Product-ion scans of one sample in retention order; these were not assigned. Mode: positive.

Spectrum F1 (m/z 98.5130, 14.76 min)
strong (>30%): 87.0055 96.0099
medium (5-30%): 77.9996 86.0078 88.0061 90.9488 95.0113 97.0102

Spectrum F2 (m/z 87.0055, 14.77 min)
strong (>30%): 87.0060
medium (5-30%): 84.0138

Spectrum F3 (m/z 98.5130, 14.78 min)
strong (>30%): 87.0057 96.0100
medium (5-30%): 78.0016 95.0136 97.0125
weak (<5%): 86.0080

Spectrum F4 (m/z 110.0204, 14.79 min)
strong (>30%): 87.0058 96.0105 99.0139
medium (5-30%): 78.0006 86.0076 95.0126 98.0141
weak (<5%): 99.9487 105.0153 108.0196

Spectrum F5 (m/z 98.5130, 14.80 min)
strong (>30%): 87.0056 96.0104
medium (5-30%): 90.9495
weak (<5%): 86.0082 90.0107 95.0146 97.0107

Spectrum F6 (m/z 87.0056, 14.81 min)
strong (>30%): 87.0060
medium (5-30%): 77.0061

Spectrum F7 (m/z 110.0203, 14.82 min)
strong (>30%): 87.0056 96.0104 99.0141
medium (5-30%): 78.0003 86.0083 95.0120 98.0148 105.0158
weak (<5%): 97.0099

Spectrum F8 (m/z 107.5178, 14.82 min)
strong (>30%): 86.0066 95.0126 96.0106
medium (5-30%): 77.0026 87.0049 88.9529 93.0217 98.9556 100.1201 104.0173

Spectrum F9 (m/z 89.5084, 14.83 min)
strong (>30%): 87.0054
medium (5-30%): 86.0072
weak (<5%): 78.0011

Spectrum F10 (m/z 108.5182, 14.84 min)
strong (>30%): 87.0053 96.0102
medium (5-30%): 78.0003 86.0078 95.0133 105.0148
weak (<5%): 99.9485

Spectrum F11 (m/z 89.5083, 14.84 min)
strong (>30%): 87.0055
medium (5-30%): 78.0004 86.0079

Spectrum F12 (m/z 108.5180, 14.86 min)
strong (>30%): 87.0056 96.0103
medium (5-30%): 78.0008 86.0079 95.0128 98.0146 99.9486 105.0160
weak (<5%): 82.9978

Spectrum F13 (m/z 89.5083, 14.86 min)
strong (>30%): 87.0054
medium (5-30%): 78.0002 86.0081

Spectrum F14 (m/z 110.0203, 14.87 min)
strong (>30%): 87.0055 96.0101
medium (5-30%): 78.0009 86.0079 95.0120 98.0146 99.0137 105.0158
weak (<5%): 97.0112 99.9488 110.0206

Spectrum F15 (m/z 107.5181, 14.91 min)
strong (>30%): 86.0083 93.0202 95.0127
medium (5-30%): 84.0242 88.9534 90.9460 96.0105

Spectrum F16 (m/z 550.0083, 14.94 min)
strong (>30%): 115.9607 526.9917
medium (5-30%): 133.9711 321.9279 525.9891 527.4908 527.9908 538.5026
weak (<5%): 433.9438 526.8972

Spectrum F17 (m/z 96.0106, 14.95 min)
strong (>30%): 87.0060 96.0104
medium (5-30%): 78.0001 86.0088 90.9502
weak (<5%): 87.0812

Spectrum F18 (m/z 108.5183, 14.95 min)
strong (>30%): 87.0058 96.0104
medium (5-30%): 77.9988 86.0080 90.9495 95.0136 97.0093 99.9488 106.0156
weak (<5%): 105.0163

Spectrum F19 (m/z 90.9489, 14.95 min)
strong (>30%): 87.0058 90.9489
medium (5-30%): 78.0025 88.0244

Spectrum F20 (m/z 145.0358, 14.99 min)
strong (>30%): 116.9721 121.9664
medium (5-30%): 84.9621 97.9690 98.9712 102.9735 103.9557 114.0320 115.9436 115.9646 121.0214 123.9629 125.9384 126.9635 128.9400 129.9763 131.0039 131.9736 132.9764 133.9834 142.9534
weak (<5%): 100.9675 120.0249

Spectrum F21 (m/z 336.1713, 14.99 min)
strong (>30%): 91.0555 116.9297 116.9832 127.0938 127.9932 138.9802 160.9097 160.9916 163.9685 164.9988 165.0377 192.0253 192.1195 198.8920 205.9801 229.1442 235.8464 245.8915 255.0559 255.8443 256.0838 272.0556 273.8664 274.8071 286.9191 291.8579 294.8816 305.1099 312.1853 314.8862 316.8688 325.8712 330.0604 331.2140 332.1442 334.1583

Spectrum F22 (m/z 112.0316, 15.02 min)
strong (>30%): 87.0069 96.0120
medium (5-30%): 78.0021 88.0066 90.9503 97.0121 99.0151 99.9509 106.0191

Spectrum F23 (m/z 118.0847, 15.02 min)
strong (>30%): 74.9400 90.9511 94.0148 118.0875
medium (5-30%): 85.9477 92.9502 96.0210 96.9975 98.9772 99.9474 100.9455 102.9520 105.9509 108.0170 108.9141 108.9617 113.9404 115.0553

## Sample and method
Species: Mus musculus
MS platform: maXis
Preparation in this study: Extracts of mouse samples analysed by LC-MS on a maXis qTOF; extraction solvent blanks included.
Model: STAM
Genotype: Pigr knockout
Title: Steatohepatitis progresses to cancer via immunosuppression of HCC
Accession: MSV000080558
